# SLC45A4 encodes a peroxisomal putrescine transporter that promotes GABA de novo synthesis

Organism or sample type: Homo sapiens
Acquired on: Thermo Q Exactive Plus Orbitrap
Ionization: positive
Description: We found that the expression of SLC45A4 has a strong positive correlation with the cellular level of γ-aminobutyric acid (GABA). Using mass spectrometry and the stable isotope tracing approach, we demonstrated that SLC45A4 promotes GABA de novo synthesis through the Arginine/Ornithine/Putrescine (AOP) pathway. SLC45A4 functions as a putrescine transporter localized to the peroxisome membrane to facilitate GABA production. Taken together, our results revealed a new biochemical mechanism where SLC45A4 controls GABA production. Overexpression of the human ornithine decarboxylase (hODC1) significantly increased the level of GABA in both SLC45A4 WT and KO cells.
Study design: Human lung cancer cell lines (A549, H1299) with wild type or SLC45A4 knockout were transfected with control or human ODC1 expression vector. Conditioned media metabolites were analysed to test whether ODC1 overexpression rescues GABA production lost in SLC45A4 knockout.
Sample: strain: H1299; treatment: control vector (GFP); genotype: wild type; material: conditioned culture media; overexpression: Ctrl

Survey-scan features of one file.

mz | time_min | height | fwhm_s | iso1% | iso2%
724.470 | 15.64 | 5.1e4 | 48 | - | -
139.012 | 15.64 | 4.8e4 | 9 | - | -
372.223 | 15.65 | 2.0e5 | 145 | - | -
184.046 | 15.65 | 1.6e5 | 18 | - | -
175.001 | 15.65 | 1.5e5 | 26 | - | -
219.110 | 15.65 | 1.1e5 | 17 | - | -
430.265 | 15.65 | 9.0e4 | 161 | - | -
206.078 | 15.65 | 7.9e4 | 34 | - | -
240.108 | 15.66 | 6.7e4 | 75 | - | -
75.101 | 15.66 | 5.8e4 | 94 | - | -
205.143 | 15.66 | 4.9e4 | 104 | - | -
243.984 | 15.66 | 4.8e4 | 11 | - | -
87.067 | 15.66 | 6.9e4 | 15 | - | -
267.144 | 15.67 | 7.2e4 | 153 | - | -
270.155 | 15.67 | 3.9e5 | 151 | - | -
167.049 | 15.67 | 1.3e5 | 24 | - | -
298.186 | 15.67 | 1.2e5 | 600 | - | -
244.166 | 15.67 | 7.7e4 | 156 | - | -
142.134 | 15.67 | 6.0e4 | 13 | - | -
241.148 | 15.67 | 5.2e4 | 47 | - | -
344.192 | 15.67 | 5.0e4 | 12 | - | -
226.129 | 15.68 | 2.9e5 | 154 | - | -
165.076 | 15.68 | 1.5e5 | 140 | - | -
121.040 | 15.68 | 8.6e4 | 153 | - | -
342.213 | 15.68 | 8.5e4 | 176 | - | -
134.967 | 15.68 | 7.9e4 | 27 | - | -
241.105 | 15.68 | 6.2e4 | 70 | - | -
156.949 | 15.68 | 5.8e4 | 26 | - | -
131.082 | 15.68 | 5.8e4 | 140 | - | -
211.095 | 15.68 | 5.6e4 | 10 | - | -
127.123 | 15.68 | 5.6e4 | 19 | - | -
76.076 | 15.68 | 5.0e4 | 34 | - | -
191.092 | 15.68 | 4.9e4 | 31 | - | -
106.087 | 15.68 | 4.0e5 | 341 | - | -
90.092 | 15.68 | 1.6e5 | 365 | - | -
89.116 | 15.69 | 5.0e4 | 14 | - | -
117.066 | 15.70 | 6.7e4 | 169 | - | -
134.118 | 15.70 | 6.3e4 | 70 | - | -
343.145 | 15.70 | 3.0e5 | 13 | - | -
253.128 | 15.70 | 1.6e5 | 101 | - | -
138.055 | 15.70 | 9.1e4 | 169 | - | -
252.171 | 15.70 | 8.7e4 | 33 | - | -
222.113 | 15.70 | 7.1e4 | 351 | - | -
203.053 | 15.70 | 5.6e4 | 11 | - | -
342.177 | 15.70 | 5.5e4 | 23 | - | -
157.170 | 15.70 | 4.9e4 | 31 | - | -
206.103 | 15.70 | 4.7e4 | 7 | - | -
139.050 | 15.71 | 3.6e5 | 178 | - | -
133.097 | 15.71 | 3.1e5 | 156 | - | -
152.071 | 15.71 | 1.2e5 | 168 | - | -
474.291 | 15.71 | 8.9e4 | 163 | - | -
188.092 | 15.71 | 6.6e4 | 138 | - | -
205.107 | 15.71 | 5.7e4 | 36 | - | -
115.062 | 15.71 | 5.3e4 | 32 | - | -
113.054 | 15.71 | 4.9e4 | 3 | - | -
234.170 | 15.71 | 1.4e5 | 59 | - | -
254.124 | 15.71 | 1.1e5 | 161 | - | -
255.120 | 15.71 | 6.1e4 | 24 | - | -
245.100 | 15.71 | 5.1e4 | 17 | - | -
298.150 | 15.72 | 7.2e4 | 36 | - | -
175.119 | 15.73 | 7.3e4 | 70 | - | -
103.040 | 15.73 | 6.7e4 | 142 | - | -
139.135 | 15.73 | 4.9e4 | 10 | - | -
143.057 | 15.73 | 1.0e5 | 440 | - | -
343.647 | 15.73 | 7.8e4 | 14 | - | -
160.097 | 15.73 | 7.0e4 | 143 | - | -
147.113 | 15.73 | 5.8e4 | 80 | - | -
182.103 | 15.74 | 3.1e5 | 142 | - | -
227.089 | 15.74 | 7.9e4 | 55 | - | -
210.134 | 15.74 | 2.9e5 | 373 | - | -
181.139 | 15.74 | 2.5e5 | 61 | - | -
120.102 | 15.74 | 5.7e4 | 68 | - | -
188.128 | 15.75 | 2.6e5 | 161 | - | -
98.061 | 15.75 | 6.3e4 | 208 | - | -
208.118 | 15.75 | 6.0e4 | 346 | - | -
162.113 | 15.75 | 5.6e4 | 38 | - | -
221.140 | 15.75 | 1.3e5 | 116 | - | -
186.113 | 15.75 | 1.0e5 | 174 | - | -
192.123 | 15.75 | 9.4e4 | 367 | - | -
371.252 | 15.75 | 7.7e4 | 146 | - | -
318.264 | 15.75 | 7.3e4 | 213 | - | -
429.275 | 15.75 | 6.6e4 | 33 | - | -
158.067 | 15.75 | 6.2e4 | 26 | - | -
259.115 | 15.75 | 6.0e4 | 200 | - | -
415.780 | 15.75 | 5.3e4 | 6 | - | -
252.144 | 15.76 | 3.6e5 | 144 | - | -
254.160 | 15.76 | 1.9e5 | 341 | - | -
235.118 | 15.76 | 1.8e5 | 142 | - | -
113.035 | 15.76 | 9.7e4 | 96 | - | -
99.045 | 15.76 | 8.1e4 | 152 | - | -
158.922 | 15.76 | 6.3e4 | 141 | - | -
211.096 | 15.76 | 5.8e4 | 3 | - | -
194.147 | 15.76 | 4.9e4 | 13 | - | -
262.907 | 15.77 | 1.3e5 | 31 | - | -
161.092 | 15.77 | 5.4e4 | 11 | - | -
433.284 | 15.77 | 5.0e4 | 3 | - | -
199.097 | 15.77 | 4.8e4 | 5 | - | -
162.076 | 15.77 | 2.1e5 | 81 | - | -
146.093 | 15.77 | 5.7e4 | 47 | - | -
281.159 | 15.77 | 5.6e4 | 34 | - | -
90.056 | 15.78 | 2.0e5 | 116 | - | -
174.113 | 15.78 | 1.3e5 | 165 | - | -
240.925 | 15.78 | 8.2e4 | 43 | - | -
147.065 | 15.78 | 6.1e4 | 139 | - | -
209.139 | 15.78 | 5.4e4 | 366 | - | -
148.061 | 15.79 | 7.2e4 | 75 | - | -
173.080 | 15.79 | 5.2e4 | 7 | - | -
189.124 | 15.79 | 5.1e4 | 24 | - | -
211.096 | 15.80 | 6.1e4 | 2 | - | -
187.144 | 15.80 | 5.4e4 | 35 | - | -
155.076 | 15.80 | 4.7e4 | 19 | - | -
186.062 | 15.80 | 4.0e5 | 35 | - | -
134.081 | 15.80 | 3.9e5 | 128 | - | -
208.044 | 15.80 | 3.6e5 | 51 | - | -
141.041 | 15.80 | 1.5e5 | 28 | - | -
113.046 | 15.80 | 1.4e5 | 498 | - | -
222.062 | 15.80 | 1.1e5 | 55 | - | -
132.077 | 15.80 | 9.0e4 | 121 | - | -
145.061 | 15.80 | 9.0e4 | 81 | - | -
199.047 | 15.80 | 6.7e4 | 95 | - | -
86.061 | 15.81 | 1.6e5 | 150 | - | -
176.103 | 15.81 | 9.7e4 | 31 | - | -
168.066 | 15.81 | 5.9e4 | 38 | - | -
159.113 | 15.81 | 5.1e4 | 47 | - | -
143.082 | 15.81 | 4.9e4 | 26 | - | -
144.066 | 15.81 | 4.8e4 | 24 | - | -
146.081 | 15.81 | 1.3e5 | 142 | - | -
202.144 | 15.81 | 7.8e4 | 197 | - | -
132.066 | 15.82 | 7.0e4 | 136 | - | -
123.085 | 15.82 | 8.3e4 | 152 | - | -
96.056 | 15.82 | 6.5e4 | 462 | - | -
197.128 | 15.82 | 4.8e4 | 31 | - | -
180.087 | 15.83 | 8.1e4 | 97 | - | -
204.123 | 15.84 | 7.5e4 | 147 | - | -
259.129 | 15.84 | 5.2e4 | 7 | - | -
117.030 | 15.84 | 5.0e4 | 23 | - | -
147.077 | 15.84 | 1.9e5 | 73 | - | -
194.103 | 15.84 | 1.7e5 | 200 | - | -
228.123 | 15.84 | 9.8e4 | 79 | - | -
164.092 | 15.84 | 9.4e4 | 137 | - | -
145.097 | 15.84 | 7.8e4 | 379 | - | -
158.056 | 15.84 | 5.6e4 | 34 | - | -
84.056 | 15.84 | 5.2e4 | 110 | - | -
244.227 | 15.84 | 4.7e4 | 3 | - | -
178.108 | 15.85 | 9.0e4 | 188 | - | -
182.082 | 15.85 | 6.4e4 | 76 | - | -
114.055 | 15.85 | 4.8e4 | 16 | - | -
106.050 | 15.89 | 7.7e4 | 67 | - | -
120.066 | 15.89 | 1.1e5 | 80 | - | -
159.077 | 15.89 | 7.0e4 | 78 | - | -
151.087 | 15.91 | 4.9e4 | 11 | - | -
473.302 | 15.91 | 4.7e4 | 4 | - | -
136.062 | 15.93 | 4.0e5 | 463 | - | -
148.097 | 15.93 | 2.7e5 | 164 | - | -
250.058 | 15.93 | 6.2e4 | 65 | - | -
84.045 | 15.94 | 6.4e4 | 96 | - | -
175.108 | 15.95 | 8.1e4 | 158 | - | -
266.124 | 15.95 | 5.1e4 | 66 | - | -
130.050 | 15.96 | 1.2e5 | 85 | - | -
184.118 | 15.96 | 9.9e4 | 137 | - | -
503.331 | 15.96 | 5.7e4 | 30 | - | -
178.073 | 15.96 | 5.0e4 | 19 | - | -
407.263 | 15.96 | 4.7e4 | 5 | - | -
85.040 | 15.98 | 9.1e4 | 131 | - | -
184.097 | 15.98 | 6.0e4 | 88 | - | -
473.302 | 15.98 | 5.2e4 | 2 | - | -
131.045 | 15.99 | 1.5e5 | 89 | - | -
166.087 | 15.99 | 1.3e5 | 717 | - | -
173.081 | 15.99 | 5.2e4 | 7 | - | -
205.143 | 15.99 | 6.6e4 | 155 | - | -
139.087 | 16.01 | 5.0e4 | 9 | - | -
446.260 | 16.02 | 4.9e4 | 12 | - | -
210.098 | 16.02 | 9.6e4 | 145 | - | -
305.159 | 16.03 | 1.5e5 | 144 | - | -
178.073 | 16.03 | 4.8e4 | 6 | - | -
154.086 | 16.04 | 5.8e4 | 114 | - | -
278.212 | 16.04 | 5.5e4 | 49 | - | -
158.081 | 16.05 | 6.1e4 | 97 | - | -
322.186 | 16.05 | 1.7e5 | 117 | - | -
220.118 | 16.05 | 6.8e4 | 223 | - | -
89.055 | 16.05 | 5.9e4 | 121 | - | -
252.189 | 16.05 | 5.1e4 | 8 | - | -
219.123 | 16.06 | 1.0e5 | 198 | - | -
429.275 | 16.06 | 5.8e4 | 10 | - | -
437.793 | 16.06 | 5.2e4 | 5 | - | -
238.092 | 16.06 | 4.9e4 | 13 | - | -
139.076 | 16.06 | 4.9e4 | 18 | - | -
392.265 | 16.06 | 4.9e4 | 34 | - | -
220.926 | 16.07 | 1.7e5 | 132 | - | -
217.118 | 16.08 | 6.6e4 | 136 | - | -
224.113 | 16.08 | 2.7e5 | 602 | - | -
326.218 | 16.08 | 7.6e4 | 220 | - | -
110.072 | 16.08 | 5.8e4 | 55 | - | -
241.148 | 16.08 | 4.8e4 | 12 | - | -
503.331 | 16.09 | 6.0e4 | 20 | - | -
476.307 | 16.09 | 1.6e5 | 348 | - | -
389.258 | 16.10 | 7.6e4 | 245 | - | -
109.102 | 16.11 | 5.2e4 | 100 | - | -
111.081 | 16.12 | 8.3e4 | 138 | - | -
202.108 | 16.12 | 5.1e4 | 30 | - | -
207.159 | 16.12 | 4.7e4 | 30 | - | -
300.892 | 16.12 | 8.4e4 | 75 | - | -
256.264 | 16.12 | 4.8e4 | 14 | - | -
266.160 | 16.12 | 4.7e4 | 23 | - | -
88.040 | 16.13 | 9.3e4 | 160 | - | -
97.065 | 16.13 | 6.7e4 | 151 | - | -
227.128 | 16.15 | 7.8e4 | 142 | - | -
326.197 | 16.15 | 4.9e4 | 16 | - | -
280.175 | 16.15 | 6.0e4 | 162 | - | -
142.087 | 16.15 | 5.8e4 | 154 | - | -
198.113 | 16.16 | 6.3e4 | 311 | - | -
169.002 | 16.16 | 5.2e4 | 65 | - | -
211.097 | 16.16 | 9.5e4 | 29 | - | -
226.165 | 16.16 | 4.8e4 | 5 | - | -
213.160 | 16.19 | 4.9e4 | 59 | - | -
183.102 | 16.21 | 1.3e5 | 151 | - | -
209.129 | 16.21 | 9.5e4 | 272 | - | -
216.980 | 16.21 | 4.9e4 | 7 | - | -
216.160 | 16.21 | 4.8e4 | 42 | - | -
181.134 | 16.22 | 4.8e4 | 10 | - | -
124.097 | 16.22 | 7.6e4 | 145 | - | -
219.110 | 16.22 | 4.8e4 | 5 | - | -
271.079 | 16.23 | 1.8e5 | 144 | - | -
172.097 | 16.24 | 9.1e4 | 165 | - | -
262.165 | 16.24 | 7.2e4 | 164 | - | -
185.118 | 16.24 | 6.5e4 | 159 | - | -
149.081 | 16.24 | 1.1e5 | 164 | - | -
199.999 | 16.24 | 4.8e4 | 22 | - | -
171.102 | 16.25 | 7.6e4 | 124 | - | -
153.091 | 16.26 | 7.1e4 | 154 | - | -
170.137 | 16.26 | 5.0e4 | 55 | - | -
213.149 | 16.26 | 5.0e4 | 7 | - | -
360.223 | 16.26 | 1.5e5 | 200 | - | -
210.113 | 16.26 | 7.8e4 | 159 | - | -
168.102 | 16.27 | 8.8e4 | 612 | - | -
197.122 | 16.27 | 7.2e4 | 344 | - | -
209.139 | 16.27 | 5.6e4 | 31 | - | -
341.252 | 16.28 | 6.4e4 | 161 | - | -
222.149 | 16.28 | 4.9e4 | 35 | - | -
724.470 | 16.28 | 5.2e4 | 53 | - | -
313.257 | 16.29 | 1.5e5 | 156 | - | -
242.175 | 16.29 | 1.3e5 | 183 | - | -
266.160 | 16.29 | 5.0e4 | 12 | - | -
233.079 | 16.29 | 5.0e4 | 4 | - | -
606.370 | 16.30 | 5.5e4 | 15 | - | -
255.207 | 16.30 | 5.2e4 | 39 | - | -
182.118 | 16.31 | 1.7e5 | 508 | - | -
186.953 | 16.31 | 7.9e4 | 166 | - | -
265.177 | 16.31 | 4.8e4 | 17 | - | -
190.108 | 16.31 | 4.8e4 | 7 | - | -
564.360 | 16.32 | 5.7e4 | 143 | - | -
407.262 | 16.32 | 5.0e4 | 9 | - | -
114.067 | 16.33 | 7.1e4 | 204 | - | -
201.124 | 16.33 | 5.5e4 | 70 | - | -
446.261 | 16.33 | 5.2e4 | 15 | - | -
141.091 | 16.33 | 5.1e4 | 16 | - | -
326.197 | 16.33 | 4.9e4 | 8 | - | -
437.793 | 16.33 | 4.8e4 | 4 | - | -
100.087 | 16.35 | 5.4e4 | 97 | - | -
163.112 | 16.36 | 9.6e4 | 191 | - | -
276.196 | 16.36 | 5.5e4 | 108 | - | -
176.092 | 16.36 | 5.2e4 | 66 | - | -
207.159 | 16.37 | 4.9e4 | 6 | - | -
399.249 | 16.38 | 6.4e4 | 93 | - | -
244.191 | 16.39 | 1.9e5 | 195 | - | -
211.097 | 16.39 | 8.7e4 | 12 | - | -
179.128 | 16.39 | 6.2e4 | 108 | - | -
238.093 | 16.40 | 4.7e4 | 17 | - | -
437.793 | 16.41 | 5.3e4 | 3 | - | -
181.170 | 16.41 | 5.5e4 | 58 | - | -
429.276 | 16.41 | 5.5e4 | 16 | - | -
131.086 | 16.42 | 1.2e5 | 232 | - | -
87.045 | 16.43 | 3.3e5 | 336 | - | -
169.086 | 16.43 | 7.8e4 | 141 | - | -
123.056 | 16.43 | 2.1e5 | 325 | - | -
281.159 | 16.43 | 5.1e4 | 84 | - | -
119.086 | 16.44 | 8.5e4 | 165 | - | -
150.076 | 16.44 | 7.0e4 | 152 | - | -
185.129 | 16.46 | 7.4e4 | 463 | - | -
239.164 | 16.46 | 5.0e4 | 24 | - | -
123.081 | 16.47 | 9.7e4 | 159 | - | -
184.134 | 16.48 | 6.9e4 | 394 | - | -
236.150 | 16.48 | 5.2e4 | 11 | - | -
168.066 | 16.48 | 4.7e4 | 9 | - | -
160.062 | 16.48 | 5.5e4 | 82 | - | -
107.071 | 16.50 | 1.0e5 | 336 | - | -
151.087 | 16.50 | 5.5e4 | 26 | - | -
407.263 | 16.50 | 5.2e4 | 3 | - | -
166.108 | 16.51 | 3.8e5 | 336 | - | -
115.076 | 16.51 | 9.1e4 | 178 | - | -
344.207 | 16.51 | 7.2e4 | 106 | - | -
158.118 | 16.51 | 5.9e4 | 347 | - | -
432.281 | 16.51 | 2.5e5 | 420 | - | -
177.112 | 16.51 | 8.1e4 | 348 | - | -
120.102 | 16.51 | 5.1e4 | 61 | - | -
95.086 | 16.52 | 5.3e4 | 91 | - | -
156.102 | 16.52 | 8.3e4 | 165 | - | -
183.113 | 16.52 | 4.8e4 | 14 | - | -
144.066 | 16.52 | 4.7e4 | 7 | - | -
101.035 | 16.53 | 1.1e5 | 96 | - | -
193.119 | 16.53 | 7.4e4 | 131 | - | -
216.160 | 16.54 | 5.2e4 | 36 | - | -
415.780 | 16.54 | 5.1e4 | 7 | - | -
328.145 | 16.54 | 7.8e4 | 108 | - | -
230.175 | 16.55 | 8.0e4 | 162 | - | -
241.105 | 16.55 | 5.0e4 | 5 | - | -
228.160 | 16.55 | 4.9e4 | 17 | - | -
196.097 | 16.56 | 8.9e4 | 153 | - | -
191.092 | 16.56 | 5.0e4 | 18 | - | -
392.265 | 16.56 | 5.0e4 | 19 | - | -
217.108 | 16.57 | 3.6e5 | 187 | - | -
340.249 | 16.57 | 3.1e5 | 153 | - | -
280.163 | 16.57 | 1.9e5 | 171 | - | -
237.144 | 16.57 | 1.0e5 | 494 | - | -
155.107 | 16.57 | 6.6e4 | 151 | - | -
211.133 | 16.57 | 5.5e4 | 100 | - | -
114.055 | 16.57 | 4.9e4 | 26 | - | -
246.170 | 16.58 | 5.0e4 | 76 | - | -
211.097 | 16.59 | 8.9e4 | 9 | - | -
112.076 | 16.59 | 6.3e4 | 167 | - | -
132.102 | 16.62 | 3.1e5 | 348 | - | -
351.178 | 16.62 | 5.9e4 | 116 | - | -
503.330 | 16.62 | 5.2e4 | 5 | - | -
73.029 | 16.63 | 6.7e4 | 389 | - | -
376.212 | 16.63 | 5.3e4 | 33 | - | -
237.164 | 16.63 | 5.3e4 | 57 | - | -
173.129 | 16.63 | 5.3e4 | 38 | - | -
606.370 | 16.63 | 4.9e4 | 8 | - | -
197.090 | 16.63 | 4.8e4 | 10 | - | -
194.139 | 16.63 | 4.7e4 | 16 | - | -
385.091 | 16.64 | 5.0e4 | 19 | - | -
103.051 | 16.65 | 7.0e4 | 135 | - | -
261.131 | 16.65 | 5.0e4 | 14 | - | -
266.160 | 16.65 | 4.8e4 | 18 | - | -
167.107 | 16.66 | 7.1e4 | 159 | - | -
429.275 | 16.66 | 5.2e4 | 12 | - | -
446.260 | 16.66 | 4.9e4 | 9 | - | -
150.092 | 16.66 | 4.8e4 | 10 | - | -
415.780 | 16.67 | 5.2e4 | 17 | - | -
197.128 | 16.67 | 5.0e4 | 23 | - | -
328.212 | 16.68 | 6.9e4 | 103 | - | -
228.150 | 16.70 | 5.9e4 | 84 | - | -
168.066 | 16.70 | 4.9e4 | 16 | - | -
211.097 | 16.71 | 8.3e4 | 7 | - | -
265.177 | 16.71 | 5.2e4 | 33 | - | -
123.117 | 16.71 | 5.1e4 | 12 | - | -
212.129 | 16.72 | 5.1e4 | 95 | - | -
302.197 | 16.73 | 5.3e4 | 104 | - | -
214.180 | 16.75 | 5.3e4 | 33 | - | -
151.087 | 16.75 | 5.1e4 | 56 | - | -
202.108 | 16.75 | 4.9e4 | 11 | - | -
636.417 | 16.75 | 9.6e4 | 179 | - | -
224.150 | 16.75 | 5.5e4 | 302 | - | -
150.113 | 16.75 | 5.3e4 | 86 | - | -
143.082 | 16.75 | 4.9e4 | 6 | - | -
197.128 | 16.76 | 5.0e4 | 8 | - | -
198.186 | 16.76 | 4.8e4 | 39 | - | -
459.806 | 16.77 | 4.8e4 | 1 | - | -
228.144 | 16.78 | 1.3e5 | 174 | - | -
355.233 | 16.78 | 7.9e4 | 184 | - | -
211.096 | 16.78 | 7.3e4 | 3 | - | -
218.139 | 16.78 | 5.7e4 | 92 | - | -
206.129 | 16.78 | 4.9e4 | 6 | - | -
219.134 | 16.79 | 2.2e5 | 557 | - | -
283.175 | 16.79 | 1.8e5 | 556 | - | -
237.134 | 16.79 | 7.2e4 | 169 | - | -
203.053 | 16.79 | 5.5e4 | 80 | - | -
236.150 | 16.79 | 5.1e4 | 23 | - | -
175.097 | 16.79 | 2.8e5 | 334 | - | -
451.289 | 16.79 | 5.4e4 | 90 | - | -
131.071 | 16.82 | 1.9e5 | 179 | - | -
193.107 | 16.82 | 1.2e5 | 358 | - | -
172.133 | 16.82 | 9.2e4 | 174 | - | -
161.081 | 16.82 | 8.6e4 | 333 | - | -
446.260 | 16.82 | 5.9e4 | 6 | - | -
181.122 | 16.82 | 5.4e4 | 4 | - | -
97.040 | 16.82 | 1.6e5 | 348 | - | -
208.935 | 16.82 | 1.2e5 | 156 | - | -
169.127 | 16.82 | 1.1e5 | 377 | - | -
120.056 | 16.82 | 7.4e4 | 470 | - | -
211.096 | 16.82 | 7.1e4 | 5 | - | -
256.264 | 16.83 | 5.4e4 | 57 | - | -
111.067 | 16.83 | 4.7e4 | 16 | - | -
131.082 | 16.84 | 5.0e4 | 13 | - | -
240.108 | 16.85 | 4.8e4 | 16 | - | -
125.033 | 16.87 | 7.6e4 | 104 | - | -
223.154 | 16.88 | 1.5e5 | 325 | - | -
175.119 | 16.88 | 4.8e4 | 16 | - | -
267.121 | 16.89 | 7.2e4 | 150 | - | -
503.331 | 16.89 | 5.6e4 | 19 | - | -
227.089 | 16.89 | 5.2e4 | 57 | - | -
186.149 | 16.89 | 5.0e4 | 17 | - | -
448.276 | 16.89 | 4.9e4 | 2 | - | -
170.118 | 16.90 | 2.0e5 | 418 | - | -
211.097 | 16.90 | 7.7e4 | 4 | - | -
247.034 | 16.90 | 5.0e4 | 4 | - | -
112.113 | 16.90 | 5.0e4 | 13 | - | -
183.113 | 16.90 | 4.9e4 | 8 | - | -
164.930 | 16.92 | 1.8e5 | 155 | - | -
89.072 | 16.92 | 1.6e5 | 604 | - | -
